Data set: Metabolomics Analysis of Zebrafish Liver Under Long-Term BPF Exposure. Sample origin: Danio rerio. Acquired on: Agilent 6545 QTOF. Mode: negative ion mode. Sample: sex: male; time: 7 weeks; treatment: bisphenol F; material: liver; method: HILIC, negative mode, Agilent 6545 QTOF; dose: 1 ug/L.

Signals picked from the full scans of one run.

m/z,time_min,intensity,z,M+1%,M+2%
177.0,3.39,2.9e3,-,-,-
135.0,3.39,9.3e2,-,-,-
250.1,3.39,3.7e2,-,-,-
351.0,3.41,8.4e2,-,-,-
232.9,3.41,4.1e2,-,-,-
127.0,3.43,1.1e3,-,-,-
87.0,3.43,4.9e2,-,-,-
73.0,3.44,1.0e3,-,-,-
157.1,3.44,5.1e2,-,-,-
166.1,3.48,3.0e3,-,-,-
115.1,3.49,6.9e2,-,-,-
143.1,3.51,4.3e2,-,-,-
160.1,3.53,6.9e2,-,-,-
143.1,3.56,4.1e2,-,-,-
369.1,3.59,4.2e2,-,-,-
326.0,3.64,8.4e2,-,-,-
152.0,3.68,1.8e4,1,4,5
85.0,3.73,3.5e2,-,-,-
344.0,3.76,7.0e2,-,-,-
154.9,3.76,5.0e2,-,-,-
157.1,3.76,4.2e2,-,-,-
227.0,3.79,1.5e3,-,-,-
143.1,3.81,4.5e2,-,-,-
130.1,3.83,4.0e2,-,-,-
254.0,3.83,3.9e2,-,-,-
85.0,3.84,3.9e2,-,-,-
215.1,3.84,3.4e2,-,-,-
129.0,3.86,1.5e3,-,-,-
173.0,3.86,1.2e3,-,-,-
99.0,3.86,1.1e3,-,-,-
229.0,3.86,6.2e2,-,-,-
111.0,3.86,5.1e2,-,-,-
164.1,3.89,8.8e2,-,-,-
338.0,3.89,4.4e2,-,-,-
157.1,3.89,3.8e2,-,-,-
343.1,3.89,3.4e2,-,-,-
101.1,3.91,3.4e2,-,-,-
560.9,4.01,4.1e2,-,-,-
87.0,4.02,3.4e2,-,-,-
169.1,4.04,1.5e3,-,-,-
178.1,4.06,2.9e3,-,-,-
116.1,4.06,1.1e3,-,-,-
162.1,4.06,4.4e2,-,-,-
97.0,4.06,3.9e2,-,-,-
267.1,4.12,2.7e3,1,13,-
130.1,4.12,2.6e3,-,-,-
135.0,4.12,2.2e3,-,-,-
204.1,4.16,4.4e2,-,-,-
160.1,4.17,1.1e3,-,-,-
158.1,4.17,9.6e2,-,-,-
202.1,4.17,8.9e2,-,-,-
264.1,4.17,6.8e2,-,-,-
143.1,4.17,4.6e2,-,-,-
188.1,4.17,4.0e2,-,-,-
144.1,4.19,6.2e2,-,-,-
320.1,4.29,1.2e3,-,-,-
89.0,4.29,3.7e2,-,-,-
207.1,4.31,6.0e2,-,-,-
537.7,4.31,3.6e2,-,-,-
317.0,4.32,3.5e2,-,-,-
126.0,4.36,4.2e2,-,-,-
336.9,4.41,5.6e2,-,-,-
126.0,4.41,4.6e2,-,-,-
174.0,4.42,3.7e2,-,-,-
141.0,4.42,3.7e2,-,-,-
376.9,4.44,3.8e2,-,-,-
80.0,4.46,5.6e2,-,-,-
154.9,4.46,4.5e2,-,-,-
343.1,4.47,9.7e2,-,-,-
91.0,4.49,2.2e3,-,-,-
308.1,4.49,7.3e2,-,-,-
256.1,4.49,5.3e2,-,-,-
126.0,4.51,4.9e2,-,-,-
125.0,4.52,2.4e4,1,2,3
128.0,4.52,8.1e3,1,6,-
302.0,4.52,1.4e3,-,-,-
196.1,4.52,1.1e3,-,-,-
299.0,4.54,1.6e3,-,-,-
144.0,4.54,7.5e2,-,-,-
306.1,4.54,6.0e2,-,-,-
236.1,4.54,5.3e2,-,-,-
189.0,4.55,5.9e3,1,8,18
138.0,4.55,1.3e3,-,-,-
150.0,4.55,9.6e2,-,-,-
179.1,4.57,3.2e3,-,-,-
146.0,4.57,2.8e3,-,-,-
151.0,4.57,1.3e3,-,-,-
139.1,4.57,4.9e2,-,-,-
187.1,4.59,6.6e2,-,-,-
159.1,4.59,4.8e2,-,-,-
148.0,4.60,9.6e2,-,-,-
162.1,4.60,5.9e2,-,-,-
157.1,4.62,4.9e2,-,-,-
272.9,4.62,3.7e2,-,-,-
203.1,4.64,6.4e2,-,-,-
254.9,4.69,3.4e3,1,9,-
270.9,4.69,9.0e2,-,-,-
272.9,4.69,7.9e2,-,-,-
140.9,4.69,6.2e2,-,-,-
80.9,4.70,6.4e3,-,-,-
